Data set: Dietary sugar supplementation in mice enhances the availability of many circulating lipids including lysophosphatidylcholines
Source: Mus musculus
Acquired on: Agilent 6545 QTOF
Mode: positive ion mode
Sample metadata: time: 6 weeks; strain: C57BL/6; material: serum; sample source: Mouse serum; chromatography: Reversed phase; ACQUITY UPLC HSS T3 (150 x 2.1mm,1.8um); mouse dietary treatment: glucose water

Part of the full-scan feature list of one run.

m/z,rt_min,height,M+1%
283.3,23.88,8.1e2,-
662.6,23.88,6.6e2,-
284.3,23.88,5.2e2,-
865.8,23.88,4.8e2,-
700.5,23.88,3.3e2,-
381.4,23.89,1.4e3,35
672.4,23.89,4.8e2,-
731.6,23.89,3.4e2,-
979.9,23.90,1.0e3,36
338.3,23.90,5.4e2,-
1036.9,23.91,1.3e3,64
283.3,23.91,1.0e3,-
982.9,23.91,4.9e2,58
1048.9,23.91,4.8e2,-
990.7,23.91,3.9e2,-
980.8,23.91,4.2e2,-
1424.4,23.92,3.6e2,120
792.6,23.92,3.5e2,-
709.5,23.93,1.0e3,59
1364.1,23.93,9.3e2,103
258.2,23.93,5.5e2,-
1038.9,23.93,3.0e2,-
303.2,23.94,1.1e3,-
288.3,23.94,4.5e2,-
1039.9,23.94,4.4e2,83
176.2,23.95,4.2e2,-
923.9,23.96,1.1e3,26
908.8,23.96,1.8e3,-
897.7,23.96,1.2e3,49
964.8,23.96,4.0e2,68
910.9,23.97,3.4e2,-
551.5,24.00,1.0e3,45
859.8,24.00,5.6e2,-
943.8,24.02,8.8e2,-
176.2,24.03,9.1e2,-
151.1,24.03,9.0e2,-
327.3,24.03,4.3e2,-
150.1,24.05,5.8e2,-
299.3,24.05,5.7e2,-
191.2,24.05,4.2e2,-
1498.4,24.05,4.1e2,131
275.3,24.05,3.9e2,-
203.2,24.05,2.1e3,-
229.2,24.05,2.0e3,20
273.3,24.05,1.4e3,-
313.3,24.05,9.3e2,-
1065.9,24.05,5.6e2,81
193.2,24.06,2.1e3,-
217.2,24.06,2.0e3,19
189.2,24.06,1.8e3,-
287.3,24.06,1.8e3,29
165.2,24.06,1.6e3,-
163.1,24.06,1.4e3,-
255.2,24.06,7.1e2,-
271.2,24.06,5.4e2,-
190.2,24.06,4.5e2,-
438.4,24.06,3.0e2,-
221.2,24.07,1.1e3,-
173.1,24.07,4.3e2,-
770.7,24.07,4.2e2,-
663.5,24.07,3.1e2,-
329.2,24.08,1.2e3,-
784.7,24.08,7.9e2,57
722.6,24.08,4.9e2,-
204.2,24.08,4.0e2,-
798.7,24.08,3.3e2,-
742.6,24.09,1.7e3,-
940.8,24.09,4.5e2,87
274.3,24.09,4.3e2,-
875.8,24.09,3.9e2,-
756.7,24.09,3.8e2,-
735.5,24.10,1.6e3,53
283.3,24.10,7.3e2,-
1012.9,24.10,2.0e3,74
381.4,24.10,1.8e3,32
487.4,24.10,5.9e2,-
1023.9,24.10,4.9e2,-
1022.9,24.10,4.7e2,-
716.4,24.10,4.3e2,-
1416.2,24.10,4.1e2,133
1000.9,24.11,1.7e3,-
952.8,24.11,1.3e3,-
933.8,24.11,1.1e3,-
515.4,24.11,5.5e2,-
984.9,24.11,4.8e2,78
677.6,24.11,4.5e2,-
777.5,24.11,3.8e2,-
915.8,24.11,3.8e2,-
1048.9,24.11,3.2e2,-
954.9,24.12,1.7e3,74
908.9,24.13,1.6e3,54
1024.9,24.13,8.7e2,64
980.9,24.13,5.4e2,64
884.8,24.13,3.7e2,-
937.9,24.13,3.7e2,-
792.6,24.13,3.5e2,-
893.6,24.13,3.2e2,-
367.3,24.14,1.5e3,-
869.8,24.14,9.2e2,70
707.6,24.14,7.6e2,-
1001.9,24.14,6.4e2,-
765.6,24.14,3.2e2,-
895.8,24.15,1.4e3,65
1316.1,24.15,1.0e3,-
283.3,24.15,1.1e3,-
647.6,24.15,8.3e2,59
501.4,24.15,6.3e2,-
751.6,24.15,4.9e2,-
733.6,24.16,1.3e3,61
1342.1,24.16,1.1e3,88
225.2,24.16,4.5e2,-
943.9,24.16,3.5e2,-
211.2,24.17,4.7e2,-
1015.9,24.17,4.4e2,-
711.5,24.18,8.5e2,50
395.4,24.20,6.1e2,-
1574.4,24.20,4.8e2,-
301.3,24.20,4.5e2,-
235.2,24.22,1.8e3,26
159.1,24.22,1.7e3,-
299.3,24.22,1.3e3,30
271.2,24.22,1.2e3,-
760.7,24.22,1.1e3,48
255.2,24.22,1.0e3,-
327.3,24.22,9.7e2,-
440.4,24.22,4.3e2,-
732.6,24.22,4.1e2,-
746.7,24.22,3.9e2,-
313.3,24.23,2.1e3,33
285.3,24.23,1.7e3,31
150.1,24.23,1.5e3,-
173.1,24.23,1.2e3,-
834.8,24.23,8.6e2,63
860.8,24.23,7.4e2,70
303.2,24.23,6.9e2,-
241.2,24.23,6.7e2,-
1363.2,24.23,4.9e2,-
207.2,24.24,2.0e3,24
1364.2,24.24,6.8e2,-
187.1,24.25,1.7e3,-
288.3,24.25,1.1e3,-
191.2,24.25,1.0e3,-
663.5,24.25,5.9e2,-
152.2,24.25,4.7e2,-
760.7,24.26,6.0e2,-
605.6,24.27,7.2e2,-
579.5,24.28,4.6e2,-
1055.9,24.28,3.4e2,-
1018.9,24.28,3.3e2,88
678.6,24.29,7.1e2,-
603.5,24.29,5.1e2,-
886.8,24.29,4.7e2,-
577.5,24.29,3.7e2,-
1649.4,24.29,3.5e2,-
936.8,24.30,1.4e3,44
936.9,24.30,1.2e3,53
1006.9,24.30,3.6e2,-
1368.2,24.30,2.0e3,112
1007.9,24.30,3.7e2,-
986.9,24.30,3.7e2,86
935.8,24.31,1.1e3,-
937.8,24.31,9.9e2,33
744.6,24.31,7.9e2,-
1026.9,24.31,6.9e2,81
887.8,24.31,3.2e2,-
438.4,24.31,3.2e2,-
1014.9,24.32,2.1e3,73
883.8,24.32,1.9e3,60
956.9,24.32,1.8e3,80
678.6,24.32,1.5e3,-
980.9,24.32,8.0e2,62
722.6,24.32,4.8e2,-
440.4,24.32,4.2e2,-
712.6,24.32,4.0e2,-
381.4,24.33,9.9e2,-
1145.0,24.33,3.8e2,-
942.8,24.33,3.1e2,-
678.6,24.35,1.9e3,59
256.3,24.35,1.1e3,-
721.6,24.35,1.8e3,48
283.3,24.35,9.9e2,-
719.6,24.35,3.9e2,-
765.6,24.35,3.7e2,-
502.4,24.35,3.3e2,-
747.6,24.36,1.3e3,56
478.4,24.37,4.0e2,-
529.4,24.37,3.5e2,-
687.6,24.38,1.5e3,62
1358.2,24.38,6.4e2,92
866.8,24.38,6.0e2,67
731.7,24.38,5.2e2,-
487.4,24.38,4.4e2,-
918.8,24.39,1.8e3,-
1294.1,24.39,8.4e2,98
225.2,24.39,6.6e2,-
730.7,24.39,5.7e2,-
920.9,24.39,4.8e2,-
163.1,24.39,1.4e3,-
239.2,24.40,3.2e2,-
944.9,24.41,6.8e2,89
672.4,24.41,4.1e2,-
1056.0,24.41,3.3e2,89
919.9,24.42,1.1e3,-
218.2,24.42,8.4e2,-
395.4,24.42,3.8e2,-
886.8,24.42,3.3e2,-
261.3,24.43,2.0e3,30
151.1,24.43,1.6e3,-
285.3,24.43,1.3e3,-
187.1,24.43,1.0e3,-
647.6,24.43,6.1e2,52
836.6,24.43,4.4e2,-
736.7,24.43,4.3e2,-
241.2,24.43,4.2e2,-
179.2,24.44,2.0e3,17
207.2,24.44,1.4e3,-
159.1,24.44,1.3e3,-
235.2,24.44,1.1e3,-
255.2,24.44,6.9e2,-
173.1,24.44,6.7e2,-
438.4,24.44,3.3e2,-
738.7,24.44,3.2e2,-
205.2,24.44,2.1e3,19
313.3,24.44,1.8e3,26
221.2,24.44,1.6e3,20
283.3,24.44,1.1e3,-
1315.2,24.44,9.5e2,112
194.2,24.44,7.0e2,-
301.3,24.44,4.6e2,-
299.3,24.45,1.2e3,25
150.1,24.45,9.8e2,-
367.3,24.45,7.8e2,-
271.2,24.45,7.7e2,-
327.3,24.45,6.7e2,-
663.5,24.45,6.3e2,49
166.2,24.45,6.1e2,-
563.5,24.45,3.2e2,-
792.6,24.45,3.2e2,-
737.7,24.46,5.6e2,-
836.8,24.47,1.6e3,60
537.5,24.47,4.0e2,-
810.8,24.48,4.6e2,-
880.7,24.49,6.5e2,-
283.3,24.50,1.2e3,-
889.8,24.50,1.1e3,34
990.9,24.50,5.7e2,-
956.9,24.51,3.2e2,-
991.9,24.52,9.0e2,53
213.2,24.52,3.2e2,-
888.8,24.53,1.3e3,-
1044.0,24.53,6.7e2,79
713.6,24.54,4.1e2,-
880.8,24.54,1.9e3,62
990.9,24.54,1.8e3,69
1017.0,24.54,1.2e3,-
1034.9,24.54,7.2e2,81
937.8,24.54,5.7e2,-
964.9,24.54,5.0e2,72
239.2,24.54,3.8e2,-
723.6,24.55,2.1e3,58
964.9,24.55,1.9e3,19
965.9,24.55,1.8e3,37
1346.2,24.55,1.3e3,120
1029.0,24.55,1.1e3,77
950.9,24.55,1.0e3,57
1372.2,24.55,7.9e2,93
911.8,24.55,7.1e2,55
984.9,24.55,6.4e2,86
914.9,24.55,5.3e2,83
701.6,24.55,4.8e2,65
1043.0,24.55,4.5e2,-
1022.9,24.56,5.7e2,-
943.8,24.56,5.5e2,-
529.4,24.56,4.0e2,-
792.6,24.56,3.2e2,-
1008.9,24.57,1.5e3,64
744.6,24.57,5.3e2,-
526.4,24.57,3.3e2,-
850.8,24.59,4.2e2,-
283.3,24.60,1.4e3,-
744.7,24.60,1.2e3,57
1360.2,24.60,5.3e2,76
1334.2,24.60,5.1e2,105
876.8,24.61,4.1e2,-
686.6,24.62,1.4e3,31
654.6,24.63,1.7e3,50
1348.2,24.63,9.2e2,96
1046.0,24.63,3.1e2,92
946.9,24.64,1.2e3,70
1323.2,24.64,3.6e2,-
281.3,24.64,3.2e2,-
920.9,24.65,1.2e3,69
1336.2,24.65,4.9e2,84
941.9,24.65,3.8e2,-
894.9,24.65,3.4e2,-
711.6,24.65,3.2e2,-
381.4,24.66,1.0e3,38
765.6,24.67,5.0e2,-
915.9,24.67,3.7e2,-
972.9,24.68,6.0e2,93
895.8,24.69,4.9e2,75
1032.0,24.69,3.9e2,-
1013.0,24.69,3.5e2,-
948.9,24.70,1.2e3,71
974.9,24.70,8.5e2,62
699.6,24.70,7.6e2,-
869.8,24.70,6.5e2,-
980.6,24.70,3.0e2,-
908.9,24.71,7.2e2,73
565.5,24.71,7.0e2,48
942.9,24.71,6.8e2,75
591.6,24.71,5.6e2,-
1351.2,24.71,5.2e2,-
922.9,24.71,3.5e2,-
673.6,24.72,1.4e3,46
986.9,24.72,1.3e3,75
1001.0,24.72,4.6e2,-
1031.0,24.72,4.5e2,-
1046.0,24.72,4.0e2,-
838.8,24.73,8.4e2,59
721.7,24.73,5.5e2,-
1006.0,24.73,4.3e2,-
720.7,24.73,7.1e2,-
438.4,24.74,4.8e2,-
227.2,24.74,3.4e2,-
159.1,24.75,5.3e2,-
150.1,24.75,4.4e2,-
247.2,24.76,1.5e3,29
287.3,24.76,1.4e3,-
203.2,24.77,1.7e3,-
233.2,24.77,1.4e3,27
219.2,24.77,1.3e3,-
273.3,24.77,1.2e3,22
205.2,24.77,9.6e2,-
313.3,24.77,8.1e2,-
207.2,24.77,8.1e2,-
245.2,24.77,7.6e2,-
992.9,24.77,7.0e2,-
737.7,24.77,6.0e2,-
221.2,24.77,4.6e2,-
231.2,24.77,4.5e2,-
191.2,24.77,3.6e2,-
255.2,24.77,3.3e2,-
259.2,24.78,1.9e3,19
189.2,24.78,1.8e3,-
217.2,24.78,1.7e3,-
229.2,24.78,1.5e3,20
651.6,24.78,1.4e3,47
201.2,24.78,1.3e3,-
151.1,24.78,8.2e2,-
285.3,24.78,7.5e2,-
440.4,24.78,5.1e2,-
299.3,24.78,4.2e2,-
215.2,24.78,1.9e3,23
193.2,24.78,1.3e3,-
387.4,24.78,9.1e2,-
967.9,24.78,7.9e2,-
261.3,24.78,7.5e2,-
1294.2,24.78,5.1e2,-
187.1,24.78,4.8e2,-
663.5,24.78,4.6e2,-
820.5,24.78,3.1e2,-
165.2,24.79,9.5e2,-
966.9,24.79,8.0e2,-
179.2,24.79,7.7e2,-
235.2,24.79,5.6e2,-
204.2,24.79,3.8e2,-
1293.2,24.79,3.7e2,-
244.2,24.80,6.7e2,-
288.3,24.80,4.7e2,-
738.7,24.80,4.2e2,-
482.4,24.80,4.0e2,-
391.3,24.80,3.5e2,-
993.9,24.81,6.6e2,-
173.1,24.81,4.5e2,-
271.2,24.81,3.7e2,-
1301.2,24.81,3.4e2,-
1298.2,24.84,2.1e3,103
994.9,24.84,5.4e2,-
689.6,24.84,3.5e2,-
1272.2,24.85,9.8e2,116
673.6,24.85,7.3e2,-
878.9,24.85,6.1e2,79
948.9,24.87,8.4e2,-
1019.0,24.87,5.4e2,-
239.2,24.87,4.3e2,-
788.5,24.87,3.3e2,-
974.9,24.88,5.0e2,70
904.9,24.88,4.2e2,-
949.9,24.89,5.8e2,-
860.8,24.89,3.7e2,71
502.4,24.90,5.4e2,-
438.4,24.91,3.4e2,-
239.2,24.92,4.5e2,-
1029.0,24.92,3.7e2,79
628.4,24.92,3.0e2,-
944.9,24.93,1.6e3,82
283.3,24.93,1.5e3,-
1015.0,24.93,1.2e3,61
897.8,24.93,7.4e2,58
